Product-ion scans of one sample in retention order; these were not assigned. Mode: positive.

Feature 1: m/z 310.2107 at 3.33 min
85.0286   379,
123.0422   40,
250.1780   1000,
251.1271   42,
251.1817   145

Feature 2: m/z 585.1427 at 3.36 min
69.1011   51,
90.9767   56,
92.0548   54,
141.0181   64,
171.0420   199,
193.0702   493,
237.0592   69,
278.0363   64,
344.1601   48,
391.0995   227,
396.8399   53,
409.1103   1000,
410.1133   179,
460.7513   66,
501.1340   60,
512.0995   57,
554.7331   62

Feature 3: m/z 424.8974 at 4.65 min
90.9768   1000,
220.9350   499,
288.9223   292

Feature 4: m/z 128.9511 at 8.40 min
77.9990   115,
84.0810   71,
86.0066   63,
87.0042   1000,
88.9527   193,
96.0095   97,
113.9640   409

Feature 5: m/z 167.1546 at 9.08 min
84.9599   1000,
102.9705   192,
120.9812   84,
125.9867   43,
143.9972   56,
167.1546   307

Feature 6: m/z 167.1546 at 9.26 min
84.9599   1000,
102.9705   189,
120.9812   69,
125.9866   48,
143.9972   55,
167.1546   201

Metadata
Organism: Homo sapiens
Instrument: Q Exactive
Material: serum
Title: U19 T1000 Serum Untargeted Metabolomics
